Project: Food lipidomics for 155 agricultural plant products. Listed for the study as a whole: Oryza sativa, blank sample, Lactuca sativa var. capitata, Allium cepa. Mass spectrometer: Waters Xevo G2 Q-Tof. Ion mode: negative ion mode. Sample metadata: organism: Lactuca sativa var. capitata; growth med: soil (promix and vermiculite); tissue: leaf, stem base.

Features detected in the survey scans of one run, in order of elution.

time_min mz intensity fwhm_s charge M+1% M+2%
1.09 189.858 1.7e2 2 - - -
1.09 100.937 1.7e2 2 - - -
1.10 221.839 4.6e2 3 - - -
1.11 162.840 4.1e2 3 - - -
1.12 109.042 5.6e2 3 - - -
1.12 160.841 3.1e2 3 - - -
1.12 134.866 2.8e2 1 - - -
1.13 261.889 2.5e2 3 - - -
1.13 206.971 1.9e2 2 - - -
1.13 132.868 2.8e2 4 - - -
1.14 256.958 2.8e2 2 - - -
1.14 252.996 2.0e2 3 - - -
1.14 134.870 2.1e2 1 - - -
1.16 693.449 1.6e2 1 - - -
1.16 123.052 2.4e2 1 - - -
1.16 160.846 2.4e2 4 - - -
1.16 144.877 1.5e2 2 - - -
1.17 134.867 2.7e2 2 - - -
1.17 293.216 2.0e2 3 - - -
1.18 100.933 3.2e2 2 - - -
1.18 109.041 5.7e2 3 - - -
1.18 143.866 1.7e2 5 - - -
1.18 263.892 1.6e2 1 - - -
1.19 162.841 3.7e2 3 - - -
1.20 210.947 4.8e2 3 - - -
1.20 243.159 4.6e2 3 - - -
1.20 695.469 1.9e2 1 - - -
1.21 197.807 4.8e2 6 - - -
1.21 134.864 2.6e2 2 - - -
1.21 146.936 2.0e2 2 - - -
1.21 169.836 1.5e2 3 - - -
1.21 695.455 1.5e2 2 - - -
1.21 721.369 6.0e2 3 - - -
1.21 711.333 1.7e2 2 - - -
1.21 295.047 1.6e2 1 - - -
1.22 141.869 1.6e2 1 - - -
1.22 210.949 4.9e2 1 - - -
1.22 187.864 2.2e2 1 - - -
1.23 137.009 1.9e2 2 - - -
1.24 180.923 6.3e2 1 - - -
1.24 195.811 2.2e2 3 - - -
1.24 322.712 3.6e2 3 - - -
1.24 206.969 2.0e2 2 - - -
1.25 257.820 3.9e2 5 - - -
1.25 132.867 2.8e2 1 - - -
1.25 261.896 2.2e2 2 - - -
1.25 693.450 1.5e2 2 - - -
1.25 155.032 2.1e2 1 - - -
1.26 311.167 3.7e2 2 - - -
1.26 711.341 3.1e2 1 - - -
1.26 341.041 1.5e2 2 - - -
1.26 671.467 2.0e2 1 - - -
1.28 341.052 2.4e2 2 - - -
1.28 311.172 3.7e2 2 - - -
1.28 221.843 6.1e2 2 - - -
1.28 109.042 4.6e2 3 - - -
1.28 256.956 2.9e2 2 - - -
1.29 210.948 2.7e2 1 - - -
1.29 187.859 2.2e2 3 - - -
1.31 109.040 4.6e2 6 - - -
1.31 210.952 4.1e2 5 - - -
1.31 184.953 1.9e2 3 - - -
1.32 195.813 3.2e2 2 - - -
1.32 162.838 2.2e2 3 - - -
1.32 322.717 4.2e2 3 - - -
1.32 132.868 2.5e2 6 - - -
1.32 167.879 1.4e2 3 - - -
1.33 206.973 3.5e2 1 - - -
1.33 341.052 2.6e2 2 - - -
1.33 142.884 1.5e2 1 - - -
1.34 160.841 3.3e2 5 - - -
1.34 675.361 3.1e2 5 - - -
1.35 320.715 4.6e2 5 - - -
1.35 474.263 2.2e2 2 - - -
1.36 187.863 2.8e2 3 - - -
1.36 137.012 2.5e2 2 - - -
1.36 123.057 1.7e2 2 - - -
1.36 146.938 3.5e2 2 - - -
1.36 210.954 2.8e2 2 - - -
1.36 100.933 2.6e2 6 - - -
1.36 562.325 2.3e2 2 - - -
1.36 134.866 2.2e2 2 - - -
1.37 143.867 1.9e2 2 - - -
1.38 178.979 2.1e2 4 - - -
1.38 206.974 1.5e2 2 - - -
1.38 195.813 3.1e2 3 - - -
1.39 162.841 3.5e2 4 - - -
1.39 320.717 2.8e2 2 - - -
1.40 257.815 4.7e2 1 - - -
1.40 261.892 2.8e2 2 - - -
1.40 160.837 6.1e2 2 - - -
1.42 258.181 6.9e2 2 - - -
1.42 210.952 4.1e2 2 - - -
1.42 137.008 2.2e2 4 - - -
1.42 197.808 4.9e2 3 - - -
1.42 164.830 2.6e2 2 - - -
1.43 106.040 2.9e2 3 - - -
1.43 695.459 1.5e2 4 - - -
1.44 195.814 2.4e2 2 - - -
1.44 562.311 1.8e2 4 - - -
